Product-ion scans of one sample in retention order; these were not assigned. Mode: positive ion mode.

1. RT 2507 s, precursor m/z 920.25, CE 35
idx ProductMz Height
1 286.98 10000
2 288.00 1277
3 581.11 117
4 769.32 142
5 787.13 315
6 788.14 114

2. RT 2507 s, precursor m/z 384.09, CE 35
idx ProductMz Height
1 163.03 1572
2 180.91 10000
3 365.50 259
4 366.59 2289

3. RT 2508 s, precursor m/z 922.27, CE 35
idx ProductMz Height
1 287.08 10000
2 288.04 6694
3 289.06 3474
4 290.09 335
5 353.05 108
6 431.05 107
7 582.28 106
8 583.18 262
9 627.12 147
10 771.34 424
11 772.37 148
12 789.06 1694
13 790.24 512
14 867.28 106
15 885.28 273
16 886.12 247
17 903.20 961
18 904.27 558

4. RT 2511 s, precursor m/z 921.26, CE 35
idx ProductMz Height
1 287.07 10000
2 288.05 5596
3 289.13 1312
4 581.24 193
5 753.30 121
6 770.18 134
7 771.25 269
8 788.11 227
9 789.21 1276
10 867.21 173
11 885.25 736
12 903.11 1171

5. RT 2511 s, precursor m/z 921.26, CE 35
idx ProductMz Height
1 287.04 10000
2 288.05 6211
3 289.12 2893
4 290.11 213
5 500.78 231
6 581.06 379
7 583.28 215
8 626.86 234
9 771.14 1084
10 772.36 361
11 788.43 362
12 789.14 3169
13 790.24 1069
14 867.09 586
15 885.18 1808
16 886.32 679
17 903.13 3955
18 904.21 1105

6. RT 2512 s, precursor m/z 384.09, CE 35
idx ProductMz Height
1 163.02 1586
2 180.93 10000
3 365.67 292
4 366.52 2045

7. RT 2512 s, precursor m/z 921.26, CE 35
idx ProductMz Height
1 287.11 9160
2 288.27 9307
3 289.24 5757
4 290.00 931
5 291.12 1781
6 312.68 953
7 414.24 1266
8 448.95 1571
9 647.14 926
10 771.20 1267
11 771.85 1190
12 773.32 5103
13 791.03 10000
14 839.51 994
15 869.21 2700
16 887.10 6807
17 904.84 7510
18 905.53 2094

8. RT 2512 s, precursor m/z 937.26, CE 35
idx ProductMz Height
1 286.92 1552
2 301.11 2242
3 404.19 3281
4 451.02 8467
5 469.03 2415
6 476.01 4316
7 493.48 1749
8 563.53 7061
9 587.20 8975
10 622.15 5005
11 645.11 9375
12 652.26 4539
13 790.29 4133
14 838.77 3286
15 884.90 2654
16 919.31 3740
17 922.30 10000

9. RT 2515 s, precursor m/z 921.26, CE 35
idx ProductMz Height
1 287.05 10000
2 288.06 5562
3 289.08 2603
4 339.19 499
5 451.12 333
6 581.23 349
7 626.92 397
8 753.10 521
9 771.20 1542
10 772.24 652
11 789.10 5723
12 790.28 1262
13 849.34 349
14 867.14 1342
15 885.18 3545
16 886.30 959
17 903.15 7661
18 904.30 2150

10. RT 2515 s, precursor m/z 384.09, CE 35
idx ProductMz Height
1 162.96 1429
2 180.92 10000
3 365.51 134
4 366.57 2184

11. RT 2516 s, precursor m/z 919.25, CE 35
idx ProductMz Height
1 287.01 10000
2 787.18 177

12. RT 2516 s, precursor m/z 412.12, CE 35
idx ProductMz Height
1 127.15 382
2 162.91 4248
3 181.02 10000
4 198.18 349
5 211.05 532
6 213.06 971
7 229.92 558
8 231.72 446
9 274.78 716
10 319.77 657
11 329.13 614
12 349.03 1707
13 366.79 483
14 368.06 332
15 393.24 3018
16 394.17 5342
17 403.80 498
18 405.65 1342

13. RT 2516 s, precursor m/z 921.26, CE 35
idx ProductMz Height
1 287.10 7007
2 288.17 4832
3 289.11 1011
4 290.22 2106
5 291.26 618
6 583.12 1049
7 611.18 1082
8 755.45 1124
9 759.47 699
10 766.59 744
11 773.18 1488
12 791.22 6709
13 801.43 879
14 879.64 1952
15 885.14 1254
16 887.30 3481
17 903.28 824
18 905.13 10000

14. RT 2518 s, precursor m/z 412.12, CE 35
idx ProductMz Height
1 121.30 322
2 142.48 1002
3 163.02 1742
4 164.13 733
5 181.01 10000
6 184.10 492
7 225.93 732
8 232.24 526
9 234.22 390
10 292.92 1267
11 307.24 390
12 330.31 698
13 348.85 1960
14 354.99 818
15 366.87 847
16 376.09 1125
17 393.42 3384
18 394.24 4768

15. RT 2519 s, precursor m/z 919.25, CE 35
idx ProductMz Height
1 287.02 10000
2 581.08 113
3 787.16 107

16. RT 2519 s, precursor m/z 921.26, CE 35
idx ProductMz Height
1 287.00 4592
2 288.12 2864
3 289.31 5142
4 329.16 891
5 383.31 662
6 407.33 1354
7 420.48 903
8 467.19 844
9 582.22 1207
10 629.24 765
11 772.90 2273
12 773.51 2443
13 790.61 3135
14 791.45 5063
15 869.15 2147
16 886.85 1395
17 887.48 3687
18 905.13 10000

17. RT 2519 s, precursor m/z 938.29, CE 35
idx ProductMz Height
1 751.39 10000
2 776.46 3052
3 938.27 3521

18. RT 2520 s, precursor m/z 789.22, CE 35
idx ProductMz Height
1 287.10 2966
2 288.09 1281
3 289.10 555
4 295.03 524
5 329.17 723
6 339.03 1903
7 353.13 554
8 413.21 571
9 415.07 532
10 449.06 811
11 451.05 2451
12 475.12 596
13 477.14 683
14 627.01 1996
15 632.92 1466
16 650.97 2023
17 753.12 2864
18 771.12 10000

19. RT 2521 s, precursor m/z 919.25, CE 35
idx ProductMz Height
1 287.02 10000
2 624.97 108
3 787.17 106

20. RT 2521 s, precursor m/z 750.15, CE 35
idx ProductMz Height
1 278.03 2148
2 323.13 2607
3 324.11 5049
4 324.85 5210
5 340.91 10000
6 341.68 2698
7 361.27 5620
8 381.22 3955
9 384.06 3955
10 388.22 3320
11 525.60 3491
12 531.93 2164
13 566.85 5698
14 568.90 6743
15 588.54 2372
16 589.96 2607
17 629.02 2546
18 687.30 2612

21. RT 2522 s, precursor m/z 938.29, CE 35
idx ProductMz Height
1 449.03 10000

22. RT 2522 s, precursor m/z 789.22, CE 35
idx ProductMz Height
1 287.05 5059
2 288.11 2031
3 289.14 1414
4 329.14 823
5 339.15 2810
6 397.12 750
7 449.17 1219
8 451.04 2886
9 458.87 1053
10 477.10 1742
11 609.11 897
12 627.01 2297
13 632.94 2151
14 650.99 3291
15 716.98 767
16 753.12 3755
17 770.55 2175
18 771.34 10000

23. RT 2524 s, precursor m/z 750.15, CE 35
idx ProductMz Height
1 322.92 4338
2 324.23 2651
3 325.19 4482
4 340.95 10000
5 341.92 7461
6 343.11 2491
7 391.09 3257
8 526.41 7671
9 538.94 2216
10 545.75 2275
11 566.70 6733
12 587.16 4041
13 588.40 3650
14 630.13 2148
15 705.40 5332
16 709.04 4548
17 731.36 3887
18 732.15 2769

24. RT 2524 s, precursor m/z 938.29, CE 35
idx ProductMz Height
1 319.40 6768
2 339.03 6201
3 344.20 3381
4 530.66 10000
5 715.53 4878
6 921.11 6226

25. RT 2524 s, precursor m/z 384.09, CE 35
idx ProductMz Height
1 162.90 1337
2 163.97 1337
3 180.91 7949
4 182.01 10000
5 198.91 108
6 341.05 247
7 349.14 288
8 349.93 132
9 366.68 1089
10 367.39 5737

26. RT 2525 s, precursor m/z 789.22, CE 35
idx ProductMz Height
1 287.02 3606
2 288.06 1709
3 289.09 1086
4 329.24 1094
5 339.21 1930
6 431.22 716
7 433.38 723
8 449.18 880
9 451.03 2437
10 457.25 858
11 477.15 698
12 609.24 876
13 627.11 1447
14 632.79 1522
15 651.01 1595
16 735.11 666
17 753.21 3340
18 771.18 10000

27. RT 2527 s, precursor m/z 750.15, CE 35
idx ProductMz Height
1 323.17 4062
2 324.98 5581
3 341.03 9077
4 341.98 10000
5 359.68 5923
6 366.92 4543
7 384.12 5225
8 473.94 4624
9 508.69 6440
10 511.11 3459
11 523.58 3760
12 546.86 4878
13 567.15 3589
14 705.25 4028
15 706.66 5293
16 728.94 4260
17 731.54 3706
18 732.18 5835

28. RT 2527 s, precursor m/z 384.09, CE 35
idx ProductMz Height
1 162.93 1285
2 163.90 1334
3 180.88 7959
4 181.92 10000
5 198.89 123
6 323.12 140
7 341.02 130
8 349.65 170
9 365.20 141
10 367.02 2986
11 367.66 2588

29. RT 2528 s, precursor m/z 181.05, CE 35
idx ProductMz Height
1 162.91 10000

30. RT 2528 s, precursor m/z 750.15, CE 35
idx ProductMz Height
1 261.25 3174
2 310.06 2751
3 324.97 2983
4 343.04 5923
5 355.22 4006
6 412.34 3809
7 487.92 10000
8 556.30 3420
9 564.38 5625
10 567.92 6602
11 569.45 3662
12 612.70 3130
13 618.92 3320
14 651.63 2966
15 680.65 5781
16 685.01 4858
17 732.76 3960
18 741.72 3511

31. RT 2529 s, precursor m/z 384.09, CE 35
idx ProductMz Height
1 162.96 1359
2 163.96 1710
3 180.93 8442
4 181.93 10000
5 323.24 313
6 341.13 135
7 349.30 152
8 366.99 3687
9 367.67 3093

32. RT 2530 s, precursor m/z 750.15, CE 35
idx ProductMz Height
1 233.95 3108
2 249.07 2917
3 250.96 4456
4 262.92 4746
5 322.87 3396
6 325.18 2211
7 342.37 2205
8 413.08 3823
9 419.17 8896
10 575.13 2373
11 581.79 4912
12 582.93 3481
13 636.35 5269
14 676.89 3311
15 704.71 9229
16 732.06 4360
17 733.39 10000
18 742.92 8672

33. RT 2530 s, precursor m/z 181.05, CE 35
idx ProductMz Height
1 162.93 10000

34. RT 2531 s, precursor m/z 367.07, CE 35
idx ProductMz Height
1 162.86 1947
2 181.05 667
3 213.12 1154
4 216.95 886
5 296.96 790
6 307.18 1246
7 311.09 497
8 321.04 1898
9 322.30 1279
10 323.09 9937
11 324.06 1031
12 329.84 787
13 336.47 939
14 338.87 694
15 348.33 5576
16 349.24 10000
17 349.98 995
18 352.69 805

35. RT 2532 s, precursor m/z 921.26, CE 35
idx ProductMz Height
1 287.05 10000
2 288.05 6523
3 289.16 997
4 624.98 106
5 661.30 121
6 771.23 164
7 787.31 149
8 788.37 110
9 789.12 282
10 867.28 162
11 884.51 147
12 885.35 166
13 903.34 634

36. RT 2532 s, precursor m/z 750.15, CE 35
idx ProductMz Height
1 285.24 782
2 315.36 1566
3 367.02 760
4 484.15 830
5 568.15 2062
6 568.85 1907
7 573.17 3201
8 581.23 1760
9 588.06 985
10 628.12 1638
11 655.23 1038
12 684.90 986
13 695.75 872
14 706.27 1242
15 714.38 3770
16 732.46 1068
17 733.50 2145
18 738.46 10000

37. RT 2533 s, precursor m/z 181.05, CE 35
idx ProductMz Height
1 162.92 10000

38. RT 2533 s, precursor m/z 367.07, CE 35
idx ProductMz Height
1 163.00 1017
2 213.07 314
3 231.18 336
4 241.04 405
5 242.93 764
6 279.73 270
7 292.09 245
8 307.10 901
9 311.22 718
10 317.53 275
11 321.10 2847
12 323.13 10000
13 324.12 1206
14 338.98 741
15 346.52 246
16 348.26 5391
17 349.23 8267
18 350.00 428

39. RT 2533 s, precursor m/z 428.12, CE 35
idx ProductMz Height
1 180.90 2649
2 209.02 524
3 230.90 408
4 268.89 402
5 271.40 452
6 289.06 356
7 289.90 583
8 337.90 604
9 353.80 1092
10 363.02 368
11 365.04 969
12 366.51 8364
13 383.99 10000
14 386.30 515
15 387.26 858
16 392.20 1814
17 407.63 910
18 410.21 7031

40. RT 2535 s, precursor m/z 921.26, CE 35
idx ProductMz Height
1 287.04 10000
2 287.99 5913
3 289.07 468
4 581.12 103
5 771.08 266
6 789.07 632
7 867.31 282
8 885.33 318
9 903.10 1035

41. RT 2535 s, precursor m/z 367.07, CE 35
idx ProductMz Height
1 163.16 894
2 191.21 342
3 211.08 460
4 216.97 481
5 230.64 688
6 266.10 337
7 285.11 735
8 289.30 459
9 293.22 335
10 307.31 473
11 313.17 793
12 320.86 1060
13 322.25 537
14 323.10 6045
15 325.86 321
16 339.27 539
17 348.24 6040
18 349.22 10000

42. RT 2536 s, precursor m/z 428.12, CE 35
idx ProductMz Height
1 135.97 645
2 181.04 2632
3 185.00 684
4 236.12 352
5 247.13 346
6 266.06 658
7 288.01 418
8 342.48 549
9 353.77 413
10 365.66 846
11 366.55 2639
12 383.86 10000
13 387.12 701
14 392.14 892
15 409.12 1451
16 410.14 3652
17 411.15 1185
18 419.51 1106

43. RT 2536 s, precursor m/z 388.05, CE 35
idx ProductMz Height
1 215.94 690
2 217.96 10000
3 219.00 1677
4 260.02 883
5 270.02 1696
6 282.08 629
7 283.13 934
8 284.14 950
9 296.05 2615
10 297.08 7100
11 298.15 1508
12 301.15 1157
13 310.11 2369
14 311.11 1426
15 316.05 2261
16 328.05 684
17 342.08 3967
18 344.10 3010

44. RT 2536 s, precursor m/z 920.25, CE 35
idx ProductMz Height
1 287.03 10000
2 288.00 1777
3 581.13 131
4 625.15 128
5 787.21 129

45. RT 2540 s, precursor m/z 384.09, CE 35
idx ProductMz Height
1 162.96 1609
2 180.95 10000
3 365.70 363
4 366.54 1980

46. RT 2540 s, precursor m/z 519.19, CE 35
idx ProductMz Height
1 151.00 1183
2 161.04 1991
3 214.80 2744
4 249.07 1384
5 277.08 1417
6 325.32 1746
7 339.12 7295
8 357.06 10000
9 359.08 1011
10 387.12 897
11 395.32 987
12 398.42 819
13 420.13 947
14 440.34 1035
15 445.09 1152
16 454.40 1882
17 483.30 2181
18 501.31 4021

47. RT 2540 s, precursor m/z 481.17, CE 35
idx ProductMz Height
1 137.07 371
2 147.03 464
3 152.94 2122
4 177.11 222
5 178.99 558
6 248.87 232
7 297.09 886
8 301.01 536
9 303.05 228
10 315.04 10000
11 319.11 7754
12 394.13 279
13 417.23 221
14 435.76 240
15 444.03 293
16 445.24 475
17 462.68 319
18 463.33 627

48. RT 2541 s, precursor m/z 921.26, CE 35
idx ProductMz Height
1 287.03 10000
2 288.05 4966
3 289.14 1232
4 464.25 145
5 483.37 107
6 528.62 119
7 626.61 116
8 745.25 100
9 787.18 220
10 789.55 156
11 790.18 122
12 849.41 177
13 867.17 139
14 903.09 259

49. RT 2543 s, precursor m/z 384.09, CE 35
idx ProductMz Height
1 163.03 1537
2 180.92 10000
3 365.52 180
4 366.47 2402

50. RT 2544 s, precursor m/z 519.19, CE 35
idx ProductMz Height
1 150.86 629
2 156.99 660
3 160.98 699
4 187.06 1547
5 208.11 1010
6 214.90 1686
7 271.01 990
8 293.09 1000
9 296.27 815
10 307.01 1427
11 327.12 747
12 338.94 3428
13 357.15 10000
14 359.45 758
15 365.10 1158
16 425.72 682
17 444.09 922
18 501.42 1833

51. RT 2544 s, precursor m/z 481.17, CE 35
idx ProductMz Height
1 136.89 429
2 146.97 559
3 153.00 2272
4 176.95 241
5 178.98 468
6 195.07 238
7 218.91 429
8 249.09 269
9 297.07 875
10 300.89 943
11 315.09 10000
12 319.12 7529
13 343.07 278
14 394.25 262
15 408.91 253
16 421.38 191
17 445.26 240
18 463.14 919

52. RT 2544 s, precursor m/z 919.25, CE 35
idx ProductMz Height
1 287.03 10000
2 625.14 111
3 787.26 102

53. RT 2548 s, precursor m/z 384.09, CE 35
idx ProductMz Height
1 162.91 1620
2 180.91 10000
3 365.71 361
4 366.55 2134

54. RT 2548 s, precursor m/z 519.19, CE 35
idx ProductMz Height
1 150.96 1070
2 160.91 892
3 187.15 1830
4 205.09 1183
5 271.12 2346
6 279.15 1047
7 284.94 1082
8 307.14 916
9 311.17 2117
10 321.06 2993
11 325.25 1537
12 327.13 1884
13 339.14 8740
14 357.00 10000
15 357.76 913
16 380.40 1096
17 475.03 1284
18 501.25 1875

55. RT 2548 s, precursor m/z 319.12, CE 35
idx ProductMz Height
1 136.87 4961
2 146.89 1388
3 152.91 10000
4 178.94 3364
5 205.02 213
6 300.98 1127

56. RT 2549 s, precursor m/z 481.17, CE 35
idx ProductMz Height
1 136.92 872
2 146.82 432
3 152.93 2402
4 178.97 695
5 194.99 381
6 219.03 252
7 249.14 277
8 297.11 699
9 301.20 1037
10 312.67 226
11 315.14 10000
12 319.11 6675
13 394.32 859
14 395.15 214
15 417.78 310
16 445.04 260
17 462.48 280
18 463.16 809

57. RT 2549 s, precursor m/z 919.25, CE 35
idx ProductMz Height
1 287.06 10000
2 581.10 153

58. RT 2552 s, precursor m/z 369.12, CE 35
idx ProductMz Height
1 144.90 603
2 176.90 10000

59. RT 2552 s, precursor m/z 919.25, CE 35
idx ProductMz Height
1 287.08 10000
2 581.14 170

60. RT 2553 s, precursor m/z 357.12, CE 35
idx ProductMz Height
1 176.95 240
2 194.97 10000
3 339.08 276

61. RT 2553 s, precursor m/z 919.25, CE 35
idx ProductMz Height
1 287.05 10000
2 288.15 1656
3 625.03 109

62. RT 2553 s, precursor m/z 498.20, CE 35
idx ProductMz Height
1 173.19 1152
2 190.08 1504
3 232.15 1844
4 243.30 1259
5 246.16 1444
6 274.05 1411
7 318.92 2184
8 393.46 1072
9 412.25 3430
10 428.35 3279
11 433.29 1229
12 433.92 1526
13 449.77 1198
14 452.70 8364
15 454.32 5288
16 457.35 2612
17 480.37 10000
18 481.22 2644

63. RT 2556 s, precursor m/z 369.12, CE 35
idx ProductMz Height
1 144.94 566
2 176.94 10000

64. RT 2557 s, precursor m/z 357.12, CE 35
idx ProductMz Height
1 176.94 269
2 194.98 10000
3 339.15 209

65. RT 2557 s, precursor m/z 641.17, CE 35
idx ProductMz Height
1 284.99 121
2 317.06 10000
3 359.12 227
4 383.23 244
5 443.12 226
6 461.15 342
7 479.02 2966

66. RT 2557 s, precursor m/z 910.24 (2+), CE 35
idx ProductMz Height
1 585.06 2280
2 594.14 2072
3 609.23 1636
4 675.13 1587
5 690.06 2490
6 741.14 2003
7 756.12 5649
8 778.23 1210
9 844.14 9980
10 879.21 3074
11 1041.38 2791
12 1187.17 9219
13 1217.20 7715
14 1349.25 1412
15 1379.11 1830
16 1481.16 8389
17 1511.20 10000
18 1643.33 3696

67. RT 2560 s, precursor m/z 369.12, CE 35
idx ProductMz Height
1 144.89 633
2 176.95 10000

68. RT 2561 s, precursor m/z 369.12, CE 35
idx ProductMz Height
1 144.86 505
2 145.91 548
3 176.95 7310
4 177.92 10000
5 352.26 139

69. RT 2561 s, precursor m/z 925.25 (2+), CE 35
idx ProductMz Height
1 287.17 381
2 293.15 412
3 321.19 546
4 339.02 522
5 585.18 1021
6 609.18 1879
7 690.18 1298
8 756.07 3164
9 859.18 4224
10 879.11 3071
11 1041.14 720
12 1085.23 1483
13 1173.05 703
14 1217.14 10000
15 1379.16 2241
16 1511.19 8491
17 1541.14 826
18 1673.37 2927

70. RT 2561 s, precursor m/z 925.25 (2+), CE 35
idx ProductMz Height
1 339.13 848
2 609.27 2100
3 690.10 1378
4 756.10 2866
5 756.74 1310
6 859.31 8228
7 879.05 2622
8 880.17 977
9 1041.15 985
10 1085.10 897
11 1217.18 10000
12 1218.14 3933
13 1379.09 1858
14 1380.31 1053
15 1511.21 8657
16 1512.22 4480
17 1673.18 2473
18 1674.31 1997

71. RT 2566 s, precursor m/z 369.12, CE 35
idx ProductMz Height
1 144.94 323
2 146.01 563
3 176.93 7109
4 178.01 10000
5 352.12 113

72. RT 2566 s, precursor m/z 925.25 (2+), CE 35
idx ProductMz Height
1 293.04 540
2 339.05 715
3 585.09 866
4 609.03 1332
5 624.27 445
6 690.15 1730
7 756.15 2607
8 793.23 559
9 859.13 4678
10 879.07 2844
11 1041.07 1174
12 1085.14 1186
13 1173.23 735
14 1217.15 10000
15 1379.16 2627
16 1511.23 8794
17 1541.25 850
18 1673.16 3252

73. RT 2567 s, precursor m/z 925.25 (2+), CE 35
idx ProductMz Height
1 585.14 1350
2 609.27 2739
3 690.31 1956
4 756.22 4839
5 793.33 994
6 859.31 7490
7 879.11 3401
8 1041.12 1254
9 1085.21 1031
10 1173.18 1176
11 1217.11 10000
12 1218.27 3540
13 1379.26 1615
14 1380.10 1185
15 1511.17 9312
16 1512.18 3540
17 1673.22 3535
18 1674.33 1942

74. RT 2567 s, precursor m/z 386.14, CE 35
idx ProductMz Height
1 180.94 2461
2 182.08 3176
3 198.76 886
4 267.75 673
5 275.13 671
6 286.07 1044
7 295.15 1707
8 302.27 699
9 308.47 1072
10 340.80 862
11 342.03 10000
12 345.00 790
13 350.55 1267
14 351.45 1713
15 363.75 881
16 367.96 4863
17 371.12 2778
18 379.42 1247

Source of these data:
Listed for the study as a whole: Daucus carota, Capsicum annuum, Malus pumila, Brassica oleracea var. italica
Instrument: LTQ-FT (Thermo Fisher Scientific)
Sample: isolate: KDRI2022_SE62_KP004; tissue: root; organism: Daucus carota
Dataset: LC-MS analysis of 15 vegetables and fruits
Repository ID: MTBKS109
